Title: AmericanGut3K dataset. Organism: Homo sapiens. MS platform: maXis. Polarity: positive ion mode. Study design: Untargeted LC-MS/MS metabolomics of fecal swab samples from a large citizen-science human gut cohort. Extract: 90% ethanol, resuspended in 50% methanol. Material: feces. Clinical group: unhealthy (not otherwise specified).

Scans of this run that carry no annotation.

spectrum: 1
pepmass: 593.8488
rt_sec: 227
moz: [80.0521,89.0600,133.0846,177.1116,210.1158,221.1396,232.1302,254.1466,265.1632,276.1597,298.1673,317.6784,591.3057,591.3489]
height: [0.112,0.984,1.000,0.616,0.136,0.392,0.179,0.221,0.184,0.109,0.133,0.109,0.149,0.419]

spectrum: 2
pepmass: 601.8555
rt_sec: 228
moz: [89.0601,133.0851,177.1118,210.1196,221.1405,232.1308,254.1456,298.1774,590.8727,593.3492,599.3746,599.8844,600.3146,601.8566]
height: [0.729,1.000,0.822,0.216,0.266,0.216,0.362,0.208,0.403,0.734,0.258,0.252,0.249,0.855]

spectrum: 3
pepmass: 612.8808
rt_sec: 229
moz: [80.0535,89.0593,133.0877,166.0900,177.1104,180.0968,188.1050,221.1390,232.1283,243.1584,344.1451,468.2516,593.3265,611.3329]
height: [0.298,1.000,0.495,0.207,0.534,0.201,0.194,0.372,0.197,0.204,0.233,0.333,0.236,0.673]

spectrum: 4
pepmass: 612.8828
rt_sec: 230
moz: [87.0451,89.0585,131.0689,133.0870,155.1007,177.1094,210.1164,221.1337,232.1290,343.1665,468.2395,593.3331,594.3167,611.3362]
height: [0.553,1.000,0.431,0.772,0.431,0.781,0.447,0.618,0.740,0.439,0.634,0.650,0.439,0.764]

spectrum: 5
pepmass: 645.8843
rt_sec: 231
moz: [89.0595,117.0905,133.0839,146.0900,155.0979,177.1101,622.1050,634.8966,635.4055,637.3781,643.3239,643.4084,644.0074,645.8892]
height: [1.000,0.184,0.216,0.178,0.203,0.546,0.165,0.209,0.162,0.394,0.254,0.222,0.708,0.298]

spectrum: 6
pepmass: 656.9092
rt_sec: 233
moz: [89.0588,102.0682,133.0833,177.1111,201.1161,221.1396,265.1659,274.1834,303.1797,335.1367,431.2156,481.2646,654.3966,655.3418]
height: [0.909,0.327,1.000,0.241,0.276,0.201,0.246,0.196,0.196,0.256,0.211,0.231,0.422,0.487]

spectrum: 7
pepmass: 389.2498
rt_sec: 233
moz: [110.0575,111.9692,127.0911,147.1180,195.1220,195.1442,255.2351,256.1003,264.0932,296.1549,308.9949,364.6947,371.2334,389.2486]
height: [0.050,0.039,0.041,0.065,0.038,0.036,0.036,0.057,0.036,0.038,0.050,0.047,0.126,1.000]

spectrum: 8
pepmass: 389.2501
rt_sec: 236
moz: [98.0975,107.0698,190.1226,239.1800,245.0758,267.0899,309.2282,333.1345,368.1068,371.2247,373.2286,374.2316,387.2343,389.2507]
height: [0.045,0.046,0.045,0.047,0.047,0.042,0.042,0.040,0.047,0.105,0.069,0.043,0.150,1.000]

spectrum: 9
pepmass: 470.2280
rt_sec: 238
moz: [89.0599,102.0678,133.0866,168.1091,213.1434,285.1068,286.1283,345.1449,346.1517,347.1490,467.2547,468.3018,470.2293]
height: [0.047,0.058,0.059,0.041,0.055,0.040,0.042,1.000,0.244,0.040,0.046,0.044,0.500]

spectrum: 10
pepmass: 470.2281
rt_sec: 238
moz: [111.1141,138.0547,166.0870,199.1244,213.1419,345.1447,346.1502,347.1234,347.1507,396.1229,430.2653,468.2367,468.3034,470.2295]
height: [0.051,0.048,0.092,0.064,0.105,1.000,0.201,0.064,0.075,0.044,0.046,0.081,0.078,0.390]

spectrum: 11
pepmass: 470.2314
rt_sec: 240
moz: [89.0603,291.1265,345.1439,346.1474,347.1057,348.1023,470.2257]
height: [0.040,0.043,1.000,0.263,0.242,0.046,0.402]

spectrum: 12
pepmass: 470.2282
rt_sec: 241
moz: [166.0532,180.1033,266.1181,273.1679,299.1378,317.1516,345.1447,346.1489,347.1037,347.1546,470.2319]
height: [0.054,0.041,0.045,0.053,0.046,0.051,1.000,0.172,0.110,0.045,0.247]

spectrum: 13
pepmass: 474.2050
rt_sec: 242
moz: [144.0827,150.0936,180.0942,271.1097,287.1458,290.1024,346.1509,347.1073,347.1597,348.1032,401.0862,427.7355,472.2447,474.2029]
height: [0.138,0.105,0.126,0.130,0.126,0.103,0.189,0.503,0.249,0.135,0.110,0.112,1.000,0.261]

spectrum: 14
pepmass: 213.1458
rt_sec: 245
moz: [84.9606,99.9868,116.0037,127.0896,134.9787,161.0113,162.0047,176.9403,193.0753,194.1227,195.1386,200.1031,213.1477]
height: [0.078,0.056,0.115,0.098,0.061,0.092,0.047,0.073,0.075,0.050,0.095,0.098,1.000]

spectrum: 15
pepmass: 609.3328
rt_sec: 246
moz: [133.0858,164.0740,177.1120,180.1021,181.1055,301.1546,303.1707,304.1747,317.1526,319.1689,358.1684,484.2463,607.3022,609.3287]
height: [0.145,0.133,0.106,1.000,0.132,0.518,0.726,0.119,0.112,0.131,0.106,0.181,0.156,0.265]

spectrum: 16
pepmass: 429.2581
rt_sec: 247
moz: [164.0675,180.0987,197.0301,230.0731,259.1633,303.1368,309.1986,335.1626,380.8115,381.2379,395.2864,425.1428,427.2892,429.2620]
height: [0.111,0.121,0.142,0.156,0.118,0.246,0.135,0.149,0.118,0.128,0.190,0.142,0.128,1.000]

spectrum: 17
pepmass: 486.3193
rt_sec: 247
moz: [166.0714,166.0893,187.1455,190.1249,205.1072,325.1736,359.1610,360.1646,370.2419,430.1423,468.2141,484.2390,484.3087,486.3243]
height: [0.196,0.201,0.101,0.148,0.101,0.115,0.344,0.288,0.117,0.193,0.151,0.131,0.140,1.000]

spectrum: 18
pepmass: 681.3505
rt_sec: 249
moz: [192.1017,193.1072,248.1074,264.0851,266.1046,291.1597,301.1526,327.1723,344.1638,368.1613,389.1683,391.1799,470.2728,663.3373]
height: [1.000,0.272,0.138,0.236,0.377,0.167,0.505,0.151,0.190,0.141,0.262,0.154,0.144,0.207]

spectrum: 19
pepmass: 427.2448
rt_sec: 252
moz: [83.0845,113.1067,117.0881,125.9894,126.0922,135.1017,323.0038,346.1320,351.1527,354.2509,366.6843,372.0164,391.0276,427.2440]
height: [0.028,0.048,0.056,0.033,0.029,0.042,0.031,0.030,0.031,0.048,0.041,0.031,0.034,1.000]

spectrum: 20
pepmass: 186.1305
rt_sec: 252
moz: [75.0259,79.0154,111.0123,121.1018,127.0435,127.0895,128.1000,136.9768,145.1031,148.9398,163.1153,164.1196,181.1250,186.1299]
height: [0.133,0.042,0.052,0.042,0.070,0.139,0.062,0.062,0.189,0.056,1.000,0.104,0.313,0.201]

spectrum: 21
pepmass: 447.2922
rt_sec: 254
moz: [133.0838,164.1513,183.1156,213.1660,294.1964,338.8094,385.7039,410.3410,413.3010,428.3193,431.3041,445.2188,445.3027,447.2928]
height: [0.071,0.045,0.068,0.050,0.045,0.049,0.054,0.058,0.103,0.052,0.123,0.048,0.058,1.000]

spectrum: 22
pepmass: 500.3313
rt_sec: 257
moz: [123.0404,177.1165,179.0079,181.0897,200.0345,205.0784,210.1258,256.1588,303.1975,334.1994,467.2049,476.0561,497.2983,500.3327]
height: [0.093,0.091,0.093,0.096,0.121,0.093,0.110,0.118,0.096,0.115,0.190,0.113,0.093,1.000]

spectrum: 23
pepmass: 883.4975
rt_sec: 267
moz: [343.1671,390.2144,437.2253,508.2495,509.2460,617.2230,633.3234,634.3340,635.3376,688.3298,758.4242,761.4235,881.4874,883.4988]
height: [0.142,0.171,0.124,0.305,0.300,0.129,0.495,0.153,0.134,0.137,0.140,0.124,0.668,1.000]

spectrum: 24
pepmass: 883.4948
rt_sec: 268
moz: [436.2374,502.2980,508.2449,509.2460,515.2964,517.3123,561.3253,633.3269,634.3391,635.3434,642.3955,760.4298,881.4871,883.4933]
height: [0.095,0.105,0.338,0.196,0.105,0.124,0.097,0.106,0.179,0.175,0.103,0.114,0.608,1.000]

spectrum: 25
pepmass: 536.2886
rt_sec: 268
moz: [89.0575,165.0907,166.0991,169.1046,210.1145,291.1734,301.1543,306.1541,313.6597,363.2045,381.2027,402.1980,533.3521,533.4009]
height: [0.128,0.152,0.163,0.146,0.149,0.175,1.000,0.149,0.344,0.143,0.198,0.224,0.131,0.178]

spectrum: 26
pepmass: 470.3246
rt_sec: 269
moz: [84.0804,133.0835,166.0908,194.1157,206.1190,220.0419,237.0875,239.1313,259.1895,431.2711,432.3411,434.2799,467.2559,470.3232]
height: [0.125,0.069,0.060,0.101,0.125,0.077,0.073,0.071,0.065,0.073,0.062,0.079,0.077,1.000]

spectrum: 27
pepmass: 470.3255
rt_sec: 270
moz: [84.0788,89.0617,142.9428,155.1029,206.1229,220.1394,299.1042,299.2065,303.1632,312.6976,429.2373,468.3118,468.3378,470.3289]
height: [0.079,0.053,0.041,0.034,0.053,0.054,0.033,0.036,0.051,0.033,0.039,0.089,0.069,1.000]

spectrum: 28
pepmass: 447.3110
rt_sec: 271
moz: [121.1047,129.0685,180.1040,269.1068,355.2244,355.2598,393.2784,395.2979,406.0017,411.2969,429.3044,444.3072,445.3103,447.3134]
height: [0.121,0.112,0.141,0.126,0.149,0.205,0.115,0.180,0.138,0.407,0.354,0.112,0.357,1.000]

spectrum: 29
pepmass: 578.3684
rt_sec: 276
moz: [89.0583,124.0808,133.0910,166.0887,175.0866,177.1109,236.1304,254.1449,301.1509,302.1566,388.2801,442.2968,443.2822,578.3705]
height: [0.480,0.167,0.250,0.230,0.220,0.487,0.237,0.230,0.207,0.203,0.170,0.277,0.247,1.000]

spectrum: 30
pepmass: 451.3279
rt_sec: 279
moz: [135.1175,147.1188,215.1794,229.1607,241.2022,304.1965,316.9968,339.2705,379.3057,414.2987,415.3045,416.3048,432.3130,448.3055]
height: [0.082,0.073,0.062,0.122,0.065,0.055,0.063,0.232,0.058,1.000,0.325,0.077,0.199,0.065]

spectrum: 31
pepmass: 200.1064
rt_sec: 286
moz: [85.1016,95.0863,101.0602,109.0534,129.9518,167.0223,183.1412,200.1066]
height: [0.070,0.056,0.056,0.045,0.052,0.050,0.056,1.000]

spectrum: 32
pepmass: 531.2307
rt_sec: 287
moz: [124.0795,141.0657,250.0995,354.1458,396.1950,397.1989,406.2174,409.1026,412.2820,422.1755,423.1775,528.3411,529.3583,531.2296]
height: [0.169,0.150,0.375,0.203,0.724,0.591,0.136,0.136,0.113,0.276,0.120,0.140,0.176,1.000]

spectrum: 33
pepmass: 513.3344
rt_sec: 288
moz: [103.0779,126.0886,133.0867,151.0146,225.0462,246.8646,321.1722,419.2401,448.1712,451.3264,457.2911,467.1111,496.3142,513.3322]
height: [0.111,0.108,0.121,0.101,0.115,0.151,0.131,0.101,0.108,0.101,0.111,0.128,0.111,1.000]

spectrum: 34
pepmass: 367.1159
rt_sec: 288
moz: [206.0665,221.0920,228.0913,236.1105,237.1127,289.1523,312.0927,323.1206,327.1703,337.1431,356.7262,358.2105,365.2243,367.1171]
height: [0.115,0.111,0.065,1.000,0.065,0.067,0.065,0.091,0.067,0.073,0.065,0.067,0.097,0.759]

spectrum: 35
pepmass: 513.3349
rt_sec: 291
moz: [79.0600,180.0624,199.1475,337.2408,354.0912,364.2715,367.2817,435.2997,448.6879,454.3241,459.2022,495.3203,510.2307,513.3330]
height: [0.053,0.037,0.045,0.038,0.048,0.050,0.039,0.047,0.055,0.066,0.070,0.187,0.039,1.000]

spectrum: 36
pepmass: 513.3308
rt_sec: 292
moz: [86.0983,117.0917,149.0737,199.1454,273.1243,320.0917,339.1807,448.1935,449.1998,453.3183,495.3340,500.2032,511.3408,513.3322]
height: [0.056,0.057,0.052,0.052,0.052,0.075,0.057,0.118,0.092,0.116,0.179,0.054,0.069,1.000]

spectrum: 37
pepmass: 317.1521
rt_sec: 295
moz: [79.0542,83.0824,180.1012,181.1071,222.0427,224.0583,240.0507,241.0564,242.0716,243.0691,258.0641,303.1653,303.2161,305.1756]
height: [0.070,0.067,1.000,0.229,0.084,0.162,0.126,0.078,0.177,0.063,0.122,0.109,0.069,0.059]

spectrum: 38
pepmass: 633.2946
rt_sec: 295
moz: [180.1010,204.0322,206.0475,224.0609,240.0601,347.1290,349.1391,350.1482,359.1303,365.1347,367.1563,454.1984,508.1934,633.2958]
height: [0.189,0.112,0.139,0.146,0.144,0.156,0.155,0.119,0.180,0.237,0.271,0.142,0.164,1.000]

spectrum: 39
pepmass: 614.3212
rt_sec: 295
moz: [146.0568,148.0748,180.1019,202.0837,203.0865,303.1667,313.1526,314.1576,315.1672,316.1719,325.1526,327.1671,367.1601,492.2448]
height: [0.079,0.084,0.345,0.739,0.080,0.147,1.000,0.134,0.258,0.071,0.300,0.102,0.064,0.066]

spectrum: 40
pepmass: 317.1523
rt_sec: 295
moz: [126.0837,134.0932,138.0909,178.0548,180.1001,181.1051,188.0738,195.1411,204.0335,224.0568,231.1789,240.0566,242.0688,303.1661]
height: [0.062,0.096,0.096,0.101,1.000,0.141,0.060,0.064,0.064,0.068,0.064,0.137,0.155,0.219]

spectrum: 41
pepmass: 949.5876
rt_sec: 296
moz: [202.0856,313.1530,314.1592,315.1701,325.1522,327.1696,615.3211,616.3365,617.3314,618.3333,619.3351]
height: [0.210,0.338,0.075,0.148,0.091,0.046,0.081,0.044,1.000,0.279,0.050]

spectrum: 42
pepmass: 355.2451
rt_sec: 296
moz: [117.0899,176.0653,187.9941,203.0516,221.1528,222.0450,229.1566,275.1920,310.9284,332.3145,344.7214,353.1843,353.2287,355.2456]
height: [0.060,0.069,0.069,0.072,0.067,0.055,0.060,0.064,0.057,0.103,0.060,0.076,0.079,1.000]

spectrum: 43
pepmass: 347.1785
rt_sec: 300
moz: [95.0833,180.0999,206.0712,233.0870,246.0904,248.1122,249.1112,250.0915,269.2227,284.1954,285.1845,286.1950,345.2129,347.1796]
height: [0.072,0.134,0.064,0.083,0.058,0.872,0.145,0.066,0.062,0.076,0.085,0.074,0.314,1.000]

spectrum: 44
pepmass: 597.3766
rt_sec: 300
moz: [180.1018,181.1053,303.1701,305.1865,306.1862,470.2702,595.3535]
height: [1.000,0.142,0.258,0.282,0.046,0.054,0.086]

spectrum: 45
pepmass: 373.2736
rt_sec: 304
moz: [99.0500,145.1008,215.1434,227.9326,247.1720,253.1960,261.1934,270.1330,315.1248,327.2463,355.2606,358.0115,371.2486,373.2762]
height: [0.099,0.235,0.122,0.109,0.139,0.172,0.099,0.113,0.099,0.113,0.321,0.192,0.113,1.000]

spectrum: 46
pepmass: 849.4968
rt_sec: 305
moz: [145.0464,167.0001,211.1755,213.0557,257.1272,371.2100,397.2676,511.2982,714.3122,762.3848,775.9794,809.3850,847.2043,849.4905]
height: [0.076,0.067,0.074,0.067,0.098,0.067,0.071,0.074,0.074,0.083,0.071,0.065,0.087,1.000]

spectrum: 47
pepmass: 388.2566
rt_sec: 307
moz: [121.0651,145.1012,195.1164,197.1320,199.1508,239.1799,253.1965,323.2370,324.2401,333.2238,351.2315,352.2368,369.2422,370.2457]
height: [0.041,0.184,0.060,0.082,0.049,0.042,0.058,0.478,0.112,0.065,0.317,0.082,1.000,0.324]

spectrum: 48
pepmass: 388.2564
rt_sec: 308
moz: [121.0647,145.1006,197.1311,199.1463,239.1806,253.1941,305.2257,323.2373,324.2399,333.2223,351.2312,352.2375,369.2430,370.2462]
height: [0.091,0.242,0.079,0.086,0.083,0.077,0.112,0.520,0.135,0.072,0.298,0.087,1.000,0.304]

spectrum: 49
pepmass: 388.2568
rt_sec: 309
moz: [119.0865,145.0994,161.0959,199.1499,253.1936,305.2271,323.2362,324.2405,333.2238,351.2320,352.2318,355.2660,369.2429,370.2444]
height: [0.054,0.198,0.050,0.064,0.067,0.095,0.412,0.082,0.077,0.260,0.133,0.063,1.000,0.331]

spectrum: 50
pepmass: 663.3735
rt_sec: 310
moz: [134.0896,235.1732,275.1147,290.9930,343.1325,350.4057,445.2218,460.3116,461.7639,481.2647,645.1219,657.2081,658.3149,663.3747]
height: [0.056,0.059,0.047,0.053,0.078,0.053,0.056,0.048,0.066,0.105,0.048,0.050,0.053,1.000]

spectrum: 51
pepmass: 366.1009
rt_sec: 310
moz: [219.0739,261.0128,261.1060,262.1082,276.0387,278.0669,279.0720,280.0609,287.1173,289.0453,319.0941,320.0983,321.0978,366.1030]
height: [0.046,0.045,0.649,0.226,0.147,0.849,0.153,0.096,0.097,0.091,0.801,0.228,0.065,1.000]

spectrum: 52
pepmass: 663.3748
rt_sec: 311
moz: [166.0941,219.1108,243.1536,259.1700,269.1666,290.1665,297.1492,378.1982,416.2173,481.2463,496.1597,515.0916,579.2983,663.3799]
height: [0.132,0.115,0.102,0.176,0.132,0.122,0.102,0.122,0.102,0.166,0.119,0.153,0.102,1.000]

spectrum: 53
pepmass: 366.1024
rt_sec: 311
moz: [219.0705,261.1038,262.1091,276.0356,278.0659,279.0694,280.0689,287.1215,289.0463,303.0587,319.0927,320.0959,321.1027,366.1026]
height: [0.066,0.585,0.182,0.090,0.799,0.157,0.072,0.144,0.095,0.070,0.694,0.235,0.099,1.000]

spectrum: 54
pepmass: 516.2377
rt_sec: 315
moz: [237.0948,238.1033,250.1032,251.1087,306.1277,320.1461,338.1556,339.1586,380.2021,381.2059,382.2122,406.1808,407.1853,516.2371]
height: [0.096,0.223,0.161,0.061,0.094,0.355,0.719,0.143,1.000,0.313,0.073,0.386,0.095,0.379]

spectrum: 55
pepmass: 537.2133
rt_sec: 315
moz: [135.1109,142.0242,146.0619,197.1497,257.1405,350.9319,354.2540,409.6862,412.1833,446.1750,449.2044,479.3412,535.2623,537.2169]
height: [0.077,0.108,0.081,0.077,0.070,0.108,0.072,0.068,0.130,0.077,0.066,0.068,0.091,1.000]

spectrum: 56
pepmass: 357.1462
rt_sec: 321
moz: [119.0664,137.0934,173.1294,219.1724,226.1639,259.1576,275.1506,284.2109,293.1927,321.2297,337.2415,339.2415,355.2586,357.1473]
height: [0.075,0.081,0.075,0.084,0.084,0.078,0.159,0.075,0.088,0.131,0.078,0.119,0.103,1.000]

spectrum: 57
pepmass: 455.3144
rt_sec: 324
moz: [84.0829,128.0370,149.1290,265.1848,300.2781,319.1982,341.0745,373.7637,409.2536,417.2991,418.3282,452.3137,453.2935,455.3169]
height: [0.096,0.144,0.134,0.116,0.134,0.120,0.113,0.110,0.140,0.106,0.106,0.103,0.140,1.000]

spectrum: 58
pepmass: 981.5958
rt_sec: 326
moz: [180.1022,344.1698,357.1549,506.3221,564.3300,565.3262,566.3480,567.3487,689.4144,690.4196,691.4331,692.4357,693.4376,981.5930]
height: [0.090,0.088,0.135,0.355,0.438,0.164,1.000,0.259,0.526,0.339,0.636,0.499,0.080,0.097]

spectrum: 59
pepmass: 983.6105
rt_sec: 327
moz: [344.1755,357.1486,506.3244,507.3476,564.3322,565.3555,566.3443,567.3467,631.4291,689.4167,690.4163,691.4291,692.4316,693.4344]
height: [0.119,0.145,0.526,0.161,0.387,0.129,1.000,0.212,0.169,0.383,0.447,0.964,0.415,0.113]

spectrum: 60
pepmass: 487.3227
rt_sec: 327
moz: [166.0879,168.1022,271.1187,289.1577,293.2072,393.2032,405.1628,427.1880,442.1870,444.1412,447.0358,457.0397,469.8027,487.3250]
height: [0.180,0.090,0.099,0.129,0.096,0.090,0.084,0.096,0.096,0.114,0.090,0.087,0.117,1.000]

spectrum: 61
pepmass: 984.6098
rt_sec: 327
moz: [133.1018,165.0982,351.1953,357.1429,506.3224,507.3353,564.3342,565.3311,566.3498,567.3385,689.4103,691.4269,692.4396,693.4340]
height: [0.095,0.090,0.090,0.206,0.292,0.166,0.590,0.244,1.000,0.256,0.379,0.663,0.553,0.118]

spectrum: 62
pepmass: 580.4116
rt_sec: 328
moz: [149.0444,175.1256,193.1413,393.3215,394.2393,437.3141,438.3034,439.2964,455.3289,456.3235,519.4149,540.2854,578.3926,580.4127]
height: [0.064,0.061,0.089,0.293,0.064,0.167,0.181,0.084,0.676,0.183,0.094,0.075,0.070,1.000]

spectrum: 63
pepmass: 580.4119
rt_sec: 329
moz: [126.0887,311.2482,376.2999,393.3219,394.3356,437.3195,438.3141,455.3286,456.3302,456.3689,518.4052,519.4127,544.3848,580.4108]
height: [0.035,0.028,0.049,0.198,0.071,0.265,0.061,0.572,0.195,0.036,0.036,0.028,0.037,1.000]

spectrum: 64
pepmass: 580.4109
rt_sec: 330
moz: [193.1345,194.1194,303.3398,393.3232,394.3273,437.3188,438.3063,449.2690,455.3247,456.3277,457.3366,523.2931,578.3907,580.4095]
height: [0.107,0.107,0.074,0.294,0.094,0.298,0.201,0.077,0.992,0.227,0.097,0.068,0.097,1.000]

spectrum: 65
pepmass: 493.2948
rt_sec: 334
moz: [107.0456,147.1149,166.0861,175.1477,176.1496,199.1486,296.2064,415.2305,430.2843,437.2219,457.2852,475.2881,476.2846,493.2901]
height: [0.361,0.133,0.202,1.000,0.202,0.139,0.124,0.428,0.249,0.185,0.182,0.740,0.306,0.419]

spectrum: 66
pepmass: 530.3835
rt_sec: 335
moz: [125.0942,339.1270,370.2738,388.2777,390.2996,396.1919,404.3272,497.3091,498.3746,512.3793,513.3827,514.3885,527.2290,530.3860]
height: [0.132,0.135,0.102,0.449,0.149,0.106,0.119,0.116,0.112,0.640,0.122,0.135,0.106,1.000]

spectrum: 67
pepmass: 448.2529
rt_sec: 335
moz: [106.0799,132.0093,154.0713,171.1157,269.2048,299.1892,402.2352,404.1255,412.6816,421.1425,423.1679,437.1906,438.2051,448.2509]
height: [0.112,0.337,0.093,0.101,0.085,0.099,0.112,0.082,0.082,0.093,0.126,0.110,0.093,1.000]

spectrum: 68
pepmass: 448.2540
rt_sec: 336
moz: [132.0099,133.1053,160.0383,185.9500,192.0278,269.0323,404.1705,419.1380,427.1687,437.1908,442.1927,444.1447,446.1541,448.2509]
height: [0.101,0.061,0.056,0.071,0.070,0.056,0.056,0.096,0.061,0.097,0.125,0.090,0.059,1.000]

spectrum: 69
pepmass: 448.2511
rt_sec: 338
moz: [89.0667,132.0152,139.0805,143.0812,157.0815,161.1353,242.1055,247.1191,388.2351,402.2485,403.1274,445.2524,446.2961,448.2572]
height: [0.087,0.120,0.084,0.082,0.077,0.075,0.082,0.075,0.082,0.142,0.077,0.123,0.075,1.000]

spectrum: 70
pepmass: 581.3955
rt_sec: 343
moz: [145.1023,159.1180,196.1335,201.1634,388.2862,438.3022,439.2999,440.3119,456.3149,458.3300,459.3334,523.2496,563.3928,581.3939]
height: [0.139,0.111,0.403,0.287,0.100,0.349,0.109,0.124,0.126,0.270,0.190,0.108,0.143,1.000]

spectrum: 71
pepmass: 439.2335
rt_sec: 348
moz: [93.0707,125.1028,191.0134,297.2084,319.1909,377.2383,379.2077,381.2483,413.4167,414.0509,436.7762,437.1925,437.2425,439.2316]
height: [0.085,0.078,0.069,0.069,0.078,0.078,0.187,0.083,0.071,0.080,0.069,0.228,0.386,1.000]

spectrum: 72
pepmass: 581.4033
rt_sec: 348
moz: [124.0743,149.1291,180.1125,438.3029,439.2922,456.3103,457.3171,458.3265,459.3424,546.4064,564.3868,579.3748,579.4109,581.3976]
height: [0.099,0.105,0.114,0.290,0.136,0.105,0.107,0.908,0.257,0.088,0.208,0.118,0.086,1.000]

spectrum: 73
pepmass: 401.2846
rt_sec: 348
moz: [112.0257,115.9569,119.0812,125.0185,199.0814,280.1637,304.0731,343.2260,377.1883,377.9954,383.1874,391.6928,399.2391,399.3155]
height: [0.795,0.590,0.615,0.744,0.718,0.666,0.744,0.872,0.641,0.666,1.000,0.718,0.692,0.846]

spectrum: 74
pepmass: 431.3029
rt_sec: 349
moz: [112.0285,177.1645,203.1147,223.0494,294.1967,294.6968,295.2009,296.1942,297.2039,331.1752]
height: [0.152,0.045,0.081,0.044,1.000,0.366,0.066,0.054,0.050,0.094]

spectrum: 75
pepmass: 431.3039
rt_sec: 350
moz: [112.0287,121.0333,177.1680,203.1124,223.0524,275.1520,279.7750,294.1962,294.6987,295.1948,297.2167,331.1803,357.2345]
height: [0.225,0.092,0.041,0.132,0.101,0.053,0.040,1.000,0.435,0.046,0.056,0.065,0.045]

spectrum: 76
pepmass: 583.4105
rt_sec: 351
moz: [396.3268,440.3102,441.3053,442.3152,456.3096,458.3252,459.3309,460.3382,565.4031,581.2930,581.3977,583.4103]
height: [0.041,0.146,0.035,0.043,0.033,0.817,0.295,0.035,0.080,0.119,0.136,1.000]

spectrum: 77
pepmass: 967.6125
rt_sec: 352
moz: [343.1586,344.1723,346.1761,534.3577,550.3531,551.3541,552.3760,553.3704,554.3698,593.3282,675.4391,676.4400,677.4545,678.4729]
height: [0.337,0.399,0.220,0.258,1.000,0.292,0.395,0.392,0.189,0.302,0.876,0.371,0.880,0.261]

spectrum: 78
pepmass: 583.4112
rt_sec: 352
moz: [126.0899,196.1290,376.2992,396.3201,422.3020,440.3138,441.3136,458.3264,459.3293,460.3341,565.3949,581.3989,583.4102]
height: [0.069,0.034,0.031,0.035,0.031,0.101,0.046,0.710,0.291,0.049,0.066,0.047,1.000]

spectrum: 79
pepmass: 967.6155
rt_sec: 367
moz: [343.1642,344.1636,532.3419,534.3646,550.3561,551.3375,551.3612,552.3685,553.3649,659.4459,675.4394,676.4514,677.4526,678.4532]
height: [0.244,0.211,0.127,0.108,0.622,0.132,0.223,0.588,0.287,0.091,1.000,0.356,0.732,0.364]

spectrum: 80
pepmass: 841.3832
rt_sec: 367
moz: [85.0638,117.0718,280.2166,339.2325,385.1817,387.2291,721.3351,722.3419,779.3943,781.3683,837.5443,839.4219,839.4879,841.3914]
height: [0.108,0.111,0.175,0.159,0.159,0.140,0.117,0.108,0.149,0.254,0.146,0.143,0.124,1.000]

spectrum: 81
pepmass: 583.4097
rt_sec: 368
moz: [109.0719,126.0914,396.3270,396.3736,397.3388,422.3012,440.3142,458.3271,459.3283,460.3259,521.3998,576.7267,581.3432,583.4077]
height: [0.075,0.073,0.402,0.066,0.073,0.196,0.093,0.470,0.258,0.082,0.090,0.069,0.084,1.000]

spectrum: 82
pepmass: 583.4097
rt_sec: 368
moz: [161.1358,204.1415,393.7115,396.3223,397.3324,427.2332,440.3111,458.3219,459.3307,521.4086,522.4102,523.2992,581.3014,583.4119]
height: [0.053,0.047,0.044,0.175,0.097,0.046,0.092,0.190,0.089,0.157,0.065,0.052,0.048,1.000]

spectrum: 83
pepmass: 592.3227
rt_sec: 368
moz: [180.1028,273.1610,299.1396,301.1546,302.1572,303.1710,304.1697,305.1870,466.2387,577.1359,592.3271]
height: [0.314,0.084,0.095,1.000,0.322,0.276,0.060,0.054,0.062,0.046,0.043]

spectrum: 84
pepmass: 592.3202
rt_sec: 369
moz: [180.1015,242.1393,273.1606,301.1546,302.1570,303.1650,305.1835,592.3190]
height: [0.384,0.041,0.093,1.000,0.201,0.125,0.048,0.044]

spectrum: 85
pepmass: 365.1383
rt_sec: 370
moz: [116.0633,126.0321,183.0305,184.0843,225.1643,236.1082,243.0797,243.2152,264.8584,289.1579,307.1477,346.3332,363.2450,365.1355]
height: [0.062,0.075,0.059,0.059,0.053,0.071,0.099,0.065,0.081,0.090,0.056,0.081,0.071,1.000]

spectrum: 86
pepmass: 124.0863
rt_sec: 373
moz: [123.0540,123.0904,124.0167,124.0382,124.0866]
height: [0.055,0.087,0.046,0.135,1.000]

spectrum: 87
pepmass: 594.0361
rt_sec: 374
moz: [180.1025,181.1034,273.1612,301.1557,302.1581,303.1712,305.1889,466.2333,591.3179,592.3204]
height: [0.280,0.046,0.073,1.000,0.248,0.194,0.095,0.061,0.070,0.053]

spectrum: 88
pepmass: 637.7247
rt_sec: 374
moz: [85.0991,89.0600,102.0674,166.0863,177.1122,188.1040,199.1251,210.1174,291.2343,407.2075,630.7368,632.0546,636.0777,637.7332]
height: [0.390,1.000,0.305,0.226,0.655,0.238,0.338,0.256,0.329,0.299,0.274,0.232,0.216,0.305]

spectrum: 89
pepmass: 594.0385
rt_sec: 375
moz: [89.0580,133.0846,177.1105,180.1002,188.1022,221.1383,301.1548,302.1584,303.1685,305.1819,591.3192,592.3225,592.3828,594.0335]
height: [0.049,0.113,0.084,0.252,0.047,0.047,1.000,0.245,0.171,0.053,0.083,0.051,0.042,0.119]

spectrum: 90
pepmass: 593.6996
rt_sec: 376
moz: [89.0591,133.0845,180.1015,273.1597,301.1546,302.1585,303.1673,304.1724,466.2332,591.3138,592.0379,593.6977]
height: [0.071,0.134,0.211,0.090,1.000,0.243,0.213,0.042,0.096,0.173,0.053,0.058]

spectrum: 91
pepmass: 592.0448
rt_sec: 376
moz: [89.0584,133.0859,180.1019,299.1359,301.1553,302.1594,303.1696,304.1732,466.2320]
height: [0.041,0.059,0.249,0.053,1.000,0.149,0.289,0.041,0.071]
